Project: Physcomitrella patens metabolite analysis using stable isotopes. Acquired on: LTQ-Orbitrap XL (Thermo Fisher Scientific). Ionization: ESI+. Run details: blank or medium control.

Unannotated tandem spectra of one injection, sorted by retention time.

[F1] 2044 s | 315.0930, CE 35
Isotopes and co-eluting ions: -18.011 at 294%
306.096/3 | 297.097/100 | 294.287/4 | 287.175/9 | 285.930/2 | 279.033/7 | 273.908/48 | 272.936/7 | 271.172/4 | 269.259/18 | 267.160/5 | 252.185/3 | 251.300/4 | 223.140/10 | 129.174/2 | 123.107/3

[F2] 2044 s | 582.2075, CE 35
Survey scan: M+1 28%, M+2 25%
538.781/2 | 536.502/2 | 535.349/2 | 519.139/5 | 518.510/3 | 445.174/2 | 370.943/100 | 355.088/14 | 296.993/2 | 281.280/2 | 223.088/4 | 207.148/4

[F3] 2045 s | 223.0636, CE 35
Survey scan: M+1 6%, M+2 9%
209.070/9 | 208.091/17 | 207.130/100 | 183.007/5

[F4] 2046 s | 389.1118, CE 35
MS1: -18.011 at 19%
371.003/24 | 370.131/6 | 344.199/4 | 343.044/8 | 326.270/11 | 325.073/13 | 307.277/4 | 296.954/100 | 281.049/2 | 223.136/7 | 166.837/11 | 149.170/15

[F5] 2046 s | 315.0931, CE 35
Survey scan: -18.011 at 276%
305.937/3 | 302.827/5 | 297.022/100 | 291.342/5 | 287.153/7 | 280.962/3 | 274.088/32 | 273.310/9 | 270.236/8 | 269.216/10 | 264.749/2 | 254.714/3 | 247.045/2 | 194.188/2 | 169.066/2 | 90.904/2

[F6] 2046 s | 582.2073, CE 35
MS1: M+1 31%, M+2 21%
564.410/4 | 563.511/3 | 535.950/2 | 518.731/15 | 370.991/100 | 355.204/15 | 281.035/4 | 223.092/4 | 207.141/3

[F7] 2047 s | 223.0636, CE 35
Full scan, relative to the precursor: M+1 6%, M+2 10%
209.062/9 | 208.075/18 | 207.126/100 | 183.001/5

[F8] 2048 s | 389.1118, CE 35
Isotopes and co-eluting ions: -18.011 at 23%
372.119/3 | 371.098/16 | 352.978/3 | 347.891/3 | 344.103/3 | 343.237/5 | 342.385/2 | 325.973/9 | 325.136/17 | 297.017/100 | 281.129/5 | 223.140/7 | 166.902/5 | 149.172/14 | 136.106/2 | 135.031/2 | 133.143/3

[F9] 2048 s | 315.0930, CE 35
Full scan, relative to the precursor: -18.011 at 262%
298.891/6 | 297.704/4 | 297.039/100 | 291.678/2 | 287.075/4 | 283.270/5 | 279.164/10 | 278.193/2 | 274.005/28 | 273.164/7 | 270.046/22 | 269.196/23 | 268.304/6 | 258.203/3 | 257.187/7 | 239.297/3 | 231.237/9 | 228.993/5 | 226.200/5 | 223.276/17 | 172.129/3 | 171.044/3

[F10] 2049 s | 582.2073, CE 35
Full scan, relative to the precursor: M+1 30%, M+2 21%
566.596/4 | 540.939/5 | 536.613/3 | 535.570/3 | 519.386/2 | 518.700/7 | 371.083/100 | 370.406/8 | 355.063/15 | 281.049/3 | 223.181/7 | 207.184/2

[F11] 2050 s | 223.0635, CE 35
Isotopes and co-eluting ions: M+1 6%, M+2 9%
209.101/10 | 208.097/18 | 207.107/100 | 182.965/5

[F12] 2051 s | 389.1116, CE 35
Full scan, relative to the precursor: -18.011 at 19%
371.023/20 | 370.317/4 | 353.107/3 | 343.962/5 | 342.946/4 | 326.204/11 | 325.032/15 | 296.998/100 | 281.026/4 | 223.120/7 | 149.168/12

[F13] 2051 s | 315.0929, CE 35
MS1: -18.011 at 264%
297.136/100 | 296.225/14 | 295.251/3 | 291.895/24 | 283.329/7 | 282.161/3 | 279.262/6 | 274.110/25 | 270.864/4 | 270.046/12 | 268.973/14 | 261.031/2 | 252.224/4 | 243.915/2 | 223.111/15 | 212.946/2 | 203.231/3 | 150.885/4 | 108.085/2 | 106.135/2 | 101.043/2

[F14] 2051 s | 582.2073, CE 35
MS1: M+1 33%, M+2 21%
564.174/3 | 536.232/5 | 518.998/14 | 497.544/2 | 371.024/100 | 355.135/13 | 281.219/3 | 223.058/3

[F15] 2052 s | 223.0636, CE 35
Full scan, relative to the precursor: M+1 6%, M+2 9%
210.047/2 | 209.084/9 | 208.119/19 | 207.111/100 | 182.895/6

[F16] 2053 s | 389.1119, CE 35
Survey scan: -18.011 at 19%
371.169/18 | 348.145/3 | 343.114/8 | 326.194/11 | 325.032/24 | 297.057/100 | 281.119/2 | 223.168/6 | 166.866/10 | 149.148/12

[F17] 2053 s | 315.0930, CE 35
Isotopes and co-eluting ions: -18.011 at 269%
306.327/14 | 302.969/7 | 298.176/7 | 297.165/100 | 296.192/21 | 290.685/5 | 286.964/8 | 283.282/8 | 282.283/9 | 279.263/14 | 273.943/55 | 273.000/11 | 270.154/14 | 269.144/21 | 241.078/4 | 240.142/6 | 227.246/5 | 223.115/10 | 211.193/6 | 205.067/4 | 184.994/5 | 169.016/5

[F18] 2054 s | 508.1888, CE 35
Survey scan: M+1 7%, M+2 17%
493.450/3 | 492.157/3 | 490.156/8 | 489.184/3 | 466.914/6 | 462.517/100 | 445.093/95 | 444.348/12 | 429.183/4 | 426.753/3 | 371.106/59 | 369.060/2 | 368.454/2 | 297.065/41 | 295.052/2 | 281.077/10 | 223.198/19 | 207.064/4 | 172.945/2 | 166.937/8

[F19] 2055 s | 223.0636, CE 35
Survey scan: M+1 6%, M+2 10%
209.007/10 | 208.089/21 | 207.080/100 | 182.997/7

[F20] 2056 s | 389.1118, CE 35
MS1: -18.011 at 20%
371.232/17 | 370.164/3 | 352.769/3 | 343.962/2 | 342.968/3 | 326.246/7 | 325.100/24 | 297.010/100 | 281.086/4 | 223.071/3 | 166.924/10 | 149.150/10 | 133.077/3

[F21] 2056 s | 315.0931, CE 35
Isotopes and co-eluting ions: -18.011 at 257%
305.229/9 | 302.933/3 | 298.764/8 | 297.225/100 | 287.244/9 | 286.194/2 | 280.239/5 | 279.199/10 | 273.958/55 | 269.919/9 | 268.991/19 | 264.187/4 | 227.102/5 | 223.173/18 | 219.278/3 | 217.038/4 | 207.128/4 | 174.084/3 | 143.028/2 | 122.932/2

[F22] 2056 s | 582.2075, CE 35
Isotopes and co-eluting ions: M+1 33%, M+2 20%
564.327/4 | 519.273/2 | 518.558/13 | 445.051/4 | 370.976/100 | 355.130/15 | 267.129/2 | 223.192/5 | 207.109/3

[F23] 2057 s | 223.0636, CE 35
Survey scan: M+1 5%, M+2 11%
210.119/2 | 209.078/10 | 208.047/20 | 207.079/100 | 182.984/6

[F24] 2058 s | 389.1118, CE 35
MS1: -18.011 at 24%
371.078/15 | 370.413/5 | 347.783/3 | 344.156/2 | 343.104/5 | 326.222/4 | 325.047/13 | 307.162/2 | 296.998/100 | 281.251/5 | 223.057/5 | 166.943/6 | 151.049/2 | 149.029/7 | 132.922/2

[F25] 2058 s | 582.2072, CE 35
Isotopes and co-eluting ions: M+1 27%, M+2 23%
518.963/12 | 518.312/2 | 371.062/100 | 370.326/7 | 355.158/16 | 297.210/3 | 281.116/4 | 223.191/5 | 207.108/5

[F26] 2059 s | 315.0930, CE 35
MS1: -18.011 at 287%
305.999/2 | 298.856/4 | 298.066/2 | 297.045/100 | 296.253/6 | 292.005/5 | 279.005/8 | 273.930/19 | 272.940/10 | 270.250/8 | 269.315/11 | 254.086/6 | 252.013/4 | 222.944/4

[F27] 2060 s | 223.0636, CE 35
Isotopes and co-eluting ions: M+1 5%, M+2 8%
210.075/2 | 209.092/10 | 208.072/18 | 207.106/100 | 183.018/6

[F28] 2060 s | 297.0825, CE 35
281.084/100 | 279.100/2

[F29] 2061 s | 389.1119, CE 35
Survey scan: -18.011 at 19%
371.061/15 | 370.295/6 | 353.012/2 | 347.347/3 | 343.176/4 | 326.198/4 | 324.980/10 | 297.065/100 | 281.051/5 | 223.065/4 | 166.963/8 | 149.103/10 | 135.086/3

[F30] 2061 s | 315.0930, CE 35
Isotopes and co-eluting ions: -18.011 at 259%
306.150/4 | 302.990/5 | 298.961/7 | 298.049/4 | 297.079/100 | 291.739/6 | 287.271/9 | 286.340/2 | 279.196/8 | 273.852/41 | 270.146/17 | 269.176/15 | 261.279/2 | 237.160/4 | 236.194/3 | 223.131/9 | 203.167/3 | 196.017/3 | 177.121/4 | 176.108/2 | 137.026/3

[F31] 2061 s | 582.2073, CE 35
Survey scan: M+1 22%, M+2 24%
518.786/11 | 444.952/3 | 370.954/100 | 355.138/16 | 297.037/2 | 223.153/3

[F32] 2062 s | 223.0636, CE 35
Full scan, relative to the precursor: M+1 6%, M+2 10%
209.048/10 | 208.078/21 | 207.088/100 | 183.014/6

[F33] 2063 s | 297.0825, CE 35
281.124/100

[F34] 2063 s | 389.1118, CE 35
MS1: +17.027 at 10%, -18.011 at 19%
370.971/15 | 370.307/4 | 353.198/5 | 347.712/2 | 344.218/2 | 343.167/6 | 325.011/8 | 297.014/100 | 281.140/3 | 223.156/6 | 166.978/8 | 149.133/11 | 133.024/3

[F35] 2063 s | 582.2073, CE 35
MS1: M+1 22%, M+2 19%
518.810/9 | 371.044/100 | 355.144/18 | 223.113/5

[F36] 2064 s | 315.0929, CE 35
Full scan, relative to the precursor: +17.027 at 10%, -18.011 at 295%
300.693/4 | 298.181/3 | 297.063/100 | 295.020/3 | 294.361/5 | 291.977/6 | 287.162/2 | 280.111/3 | 279.200/3 | 273.796/26 | 270.249/11 | 269.223/5 | 268.287/3 | 256.108/2 | 252.237/4 | 237.218/2 | 236.142/3 | 223.183/12 | 215.008/2 | 211.168/3 | 164.953/2 | 151.053/2

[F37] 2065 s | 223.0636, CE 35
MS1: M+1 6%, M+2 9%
210.048/2 | 209.091/9 | 208.137/19 | 207.106/100 | 183.002/5

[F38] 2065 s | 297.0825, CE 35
281.069/100 | 279.218/2

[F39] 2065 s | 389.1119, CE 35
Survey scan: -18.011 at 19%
371.022/24 | 353.104/3 | 348.154/4 | 344.108/4 | 343.052/3 | 326.137/4 | 325.160/9 | 296.933/100 | 281.195/5 | 223.159/7 | 166.875/7 | 149.118/10 | 135.023/3 | 133.006/2

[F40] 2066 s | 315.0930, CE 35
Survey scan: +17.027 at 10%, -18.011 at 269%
306.853/3 | 298.734/4 | 297.149/100 | 286.778/6 | 283.356/4 | 281.159/2 | 279.176/5 | 273.962/34 | 273.081/16 | 271.338/3 | 270.128/15 | 269.238/21 | 244.794/3 | 240.299/3 | 223.067/12 | 205.010/3 | 190.042/2 | 161.156/3 | 139.138/2 | 127.146/2 | 123.070/3

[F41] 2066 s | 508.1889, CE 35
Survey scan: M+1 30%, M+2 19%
495.683/3 | 489.977/6 | 476.960/3 | 472.327/2 | 467.086/4 | 463.362/3 | 462.522/82 | 461.739/12 | 460.400/2 | 445.044/100 | 444.400/17 | 434.340/3 | 427.066/5 | 426.069/2 | 371.061/63 | 296.985/27 | 281.232/3 | 223.127/32 | 207.040/2 | 166.878/7 | 149.163/9

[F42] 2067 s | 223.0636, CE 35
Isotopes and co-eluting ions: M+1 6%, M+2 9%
210.034/2 | 209.067/10 | 208.100/19 | 207.041/100 | 182.951/6

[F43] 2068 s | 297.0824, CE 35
281.114/100 | 279.298/2

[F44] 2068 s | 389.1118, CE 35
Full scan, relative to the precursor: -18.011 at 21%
371.270/16 | 347.979/3 | 344.064/3 | 342.890/3 | 325.162/6 | 297.021/100 | 281.181/3 | 223.053/7 | 166.937/7 | 149.166/11 | 135.035/3 | 133.064/3

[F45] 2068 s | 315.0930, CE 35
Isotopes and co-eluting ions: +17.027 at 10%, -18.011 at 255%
309.839/3 | 307.106/6 | 303.012/4 | 297.970/3 | 296.986/100 | 292.080/3 | 286.733/4 | 281.199/3 | 279.132/7 | 270.165/7 | 269.222/11 | 259.172/4 | 258.314/4 | 256.926/4 | 255.137/9 | 251.935/4 | 251.133/10 | 223.168/13 | 221.238/4 | 214.945/6 | 186.005/3 | 133.152/3

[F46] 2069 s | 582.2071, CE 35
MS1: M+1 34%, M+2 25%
564.166/3 | 535.844/2 | 518.867/12 | 444.911/6 | 371.031/100 | 355.131/16 | 223.137/4 | 207.187/2

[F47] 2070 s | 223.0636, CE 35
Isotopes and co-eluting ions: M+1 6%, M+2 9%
210.134/2 | 209.086/9 | 208.149/20 | 207.085/100 | 182.996/6

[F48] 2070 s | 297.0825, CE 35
281.138/100 | 279.337/2

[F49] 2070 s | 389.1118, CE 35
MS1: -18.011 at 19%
371.071/26 | 370.361/5 | 353.078/2 | 342.972/5 | 326.108/3 | 325.182/12 | 297.049/100 | 281.172/2 | 223.078/4 | 167.089/9 | 149.077/10 | 136.062/2 | 135.109/2 | 133.057/4

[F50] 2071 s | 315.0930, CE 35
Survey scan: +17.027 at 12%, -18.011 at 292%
297.160/100 | 294.050/4 | 286.344/4 | 283.090/3 | 273.848/44 | 270.967/4 | 270.202/3 | 268.907/8 | 255.164/4 | 252.071/2 | 251.229/6 | 243.101/4 | 223.225/13 | 215.234/3 | 212.239/2 | 202.079/2

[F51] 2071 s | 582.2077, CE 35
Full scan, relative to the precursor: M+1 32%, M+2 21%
564.385/3 | 536.215/3 | 518.958/10 | 518.242/3 | 370.974/100 | 355.080/15 | 281.191/3 | 223.198/4 | 207.106/3

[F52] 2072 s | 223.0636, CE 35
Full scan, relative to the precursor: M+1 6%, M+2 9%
209.063/10 | 208.083/21 | 207.078/100 | 182.971/6

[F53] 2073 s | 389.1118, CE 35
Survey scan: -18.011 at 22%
371.210/17 | 348.084/3 | 343.780/3 | 342.854/5 | 326.278/3 | 325.170/8 | 296.975/100 | 223.203/5 | 166.872/7 | 149.094/13 | 137.072/2 | 133.011/3

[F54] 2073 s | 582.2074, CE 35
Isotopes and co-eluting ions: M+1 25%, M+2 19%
563.451/2 | 536.207/5 | 518.792/11 | 502.956/2 | 370.938/100 | 355.094/15 | 281.302/3 | 222.973/5 | 207.113/3

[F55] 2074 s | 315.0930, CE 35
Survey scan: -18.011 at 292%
306.291/5 | 298.778/5 | 297.157/100 | 295.077/5 | 291.744/3 | 279.253/8 | 273.812/23 | 269.072/10 | 263.220/2 | 257.004/3 | 254.322/5 | 241.086/3 | 227.044/3 | 223.084/6 | 212.240/4 | 211.016/2 | 183.213/2 | 129.153/2 | 122.989/2

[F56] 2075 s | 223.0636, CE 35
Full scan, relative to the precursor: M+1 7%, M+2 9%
209.088/10 | 208.128/22 | 207.062/100 | 183.035/5

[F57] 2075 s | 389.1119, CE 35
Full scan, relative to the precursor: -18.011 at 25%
370.914/22 | 353.041/2 | 347.876/3 | 344.325/6 | 343.103/9 | 326.280/4 | 325.028/6 | 307.005/2 | 297.012/100 | 281.040/7 | 223.197/5 | 166.830/7 | 149.181/11 | 135.124/3

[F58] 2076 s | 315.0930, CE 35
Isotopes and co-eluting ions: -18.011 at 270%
297.031/100 | 287.248/3 | 285.332/9 | 279.327/2 | 273.974/23 | 273.086/4 | 271.064/4 | 270.251/9 | 269.103/14 | 257.204/3 | 251.288/8 | 223.223/4 | 215.175/2 | 203.243/3 | 185.065/2

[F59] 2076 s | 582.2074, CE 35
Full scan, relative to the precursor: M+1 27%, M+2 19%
518.954/13 | 444.731/3 | 370.950/100 | 355.047/12 | 223.188/3

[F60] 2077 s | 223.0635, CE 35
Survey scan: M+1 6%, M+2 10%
210.088/2 | 209.036/10 | 208.095/17 | 207.132/100 | 183.095/5

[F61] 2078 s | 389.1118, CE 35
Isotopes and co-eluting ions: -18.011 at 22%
372.283/3 | 371.178/26 | 370.010/3 | 352.962/2 | 347.857/4 | 344.136/7 | 343.227/4 | 325.204/7 | 297.005/100 | 280.991/3 | 223.282/7 | 166.934/12 | 149.031/9 | 133.143/4

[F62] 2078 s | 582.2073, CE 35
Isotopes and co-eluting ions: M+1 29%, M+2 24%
563.849/3 | 540.463/2 | 518.885/14 | 371.003/100 | 355.123/19 | 281.080/3 | 223.182/7 | 207.034/3

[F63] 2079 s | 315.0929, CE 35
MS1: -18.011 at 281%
307.885/3 | 298.733/6 | 297.050/100 | 294.852/3 | 287.901/3 | 286.919/3 | 279.807/2 | 279.110/9 | 274.046/29 | 269.183/18 | 255.260/5 | 252.181/4 | 251.171/2 | 248.231/3 | 243.269/3 | 239.152/2 | 223.132/12 | 175.182/3 | 108.961/3
